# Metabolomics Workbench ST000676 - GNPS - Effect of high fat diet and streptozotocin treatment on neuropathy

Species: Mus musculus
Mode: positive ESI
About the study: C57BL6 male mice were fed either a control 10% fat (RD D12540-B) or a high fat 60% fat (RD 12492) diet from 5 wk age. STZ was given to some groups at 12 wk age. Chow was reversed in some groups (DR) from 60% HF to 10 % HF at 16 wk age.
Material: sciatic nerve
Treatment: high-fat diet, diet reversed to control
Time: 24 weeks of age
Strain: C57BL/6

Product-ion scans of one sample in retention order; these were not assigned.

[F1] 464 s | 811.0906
# Ion m/z	intensity
184.0728	68
264.2676	84
265.2723	28
266.2805	25
284.2957	42
612.6082	54
629.6041	23
630.6182	837
631.6211	68
648.6287	999
649.6320	107
792.6653	244
793.6746	29

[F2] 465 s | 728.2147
# Ion m/z	intensity
264.2606	25
265.2455	50
292.2969	61
305.2896	168
337.2793	37
339.2893	999
390.2756	698
462.3004	44
587.5281	131
587.5510	127
587.5767	25
710.5806	54

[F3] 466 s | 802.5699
# Ion m/z	intensity
184.0728	305
264.2678	71
265.2715	67
266.2727	24
592.5913	46
602.5861	45
603.5910	92
604.5944	247
605.5645	30
606.6088	28
620.5960	53
621.6005	112
622.6053	307
640.6152	47
783.6558	40
784.6580	999

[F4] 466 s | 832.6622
# Ion m/z	intensity
102.1285	64
103.1302	24
184.0730	307
185.0746	42
339.2807	41
339.2936	94
340.2952	151
389.3045	30
392.2925	100
393.2925	49
393.3099	67
417.3326	40
443.3599	38
463.3010	26
590.5490	47
590.5740	41
635.6104	53
647.5889	126
652.6166	33
653.6160	62
670.6414	39
691.5940	53
730.5829	234
731.5816	999
772.5109	27
772.5845	40
773.6373	30
774.5779	24
774.6266	565
776.5549	30
814.6449	31
814.6935	107
815.6680	35
815.6807	122

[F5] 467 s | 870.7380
# Ion m/z	intensity
184.0695	137
599.4903	20
650.6539	42
685.6116	999
730.6020	28
793.6777	23
794.6706	72
810.6487	69
812.6256	71
812.6581	57
813.7088	24
835.6829	74
853.6801	42

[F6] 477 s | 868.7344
# Ion m/z	intensity
59.0623	32
184.0732	9
264.2671	28
612.6057	31
630.6171	134
648.6304	21
792.6705	312
810.6824	90
865.9599	13
868.7328	999

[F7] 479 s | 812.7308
# Ion m/z	intensity
184.0727	38
264.2684	92
265.2720	87
266.2766	30
613.6089	36
614.6151	112
630.6143	49
631.6219	113
632.6284	505
650.6435	363
753.5656	20
793.6729	25
794.6778	999

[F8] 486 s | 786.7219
# Ion m/z	intensity
284.2946	52
302.3052	22
340.3568	31
588.6061	32
606.6178	514
624.6283	999
768.6680	30

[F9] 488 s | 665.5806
# Ion m/z	intensity
203.1753	22
204.1851	21
205.1854	14
269.2230	27
270.2245	20
271.2289	18
287.2324	23
288.2401	48
289.2444	47
290.2495	21
339.2915	25
340.2879	23
341.3068	108
342.3091	244
343.3115	283
344.3140	113
361.2762	14
362.2780	39
363.2806	59
364.2889	40
365.3051	32
366.3109	37
368.3235	14
496.2646	21
497.2620	16
497.2880	15
550.4793	15
553.3339	43
609.3965	50
628.5268	21
629.5346	38
630.5494	414
647.5457	26
647.6301	59
648.5553	400
665.5820	999

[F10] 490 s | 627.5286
# Ion m/z	intensity
121.1012	7
227.1818	9
264.2598	27
264.2746	23
269.2291	25
295.2322	11
327.2908	33
327.3098	15
328.2884	31
328.3077	11
339.2744	8
339.2895	56
339.3094	8
340.2831	38
340.3073	34
341.2924	23
341.3118	34
395.3262	41
591.5231	20
592.5420	136
609.6212	15
610.5781	10
627.5349	999

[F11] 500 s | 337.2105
# Ion m/z	intensity
59.0624	999
279.0951	146
320.0963	48

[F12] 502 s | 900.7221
# Ion m/z	intensity
88.1134	22
184.0726	77
601.5129	77
603.5328	45
615.6215	25
632.6286	57
633.6349	93
715.6593	62
794.6907	127
795.6918	299
812.6968	78
813.7015	163
842.6642	999
900.7108	350
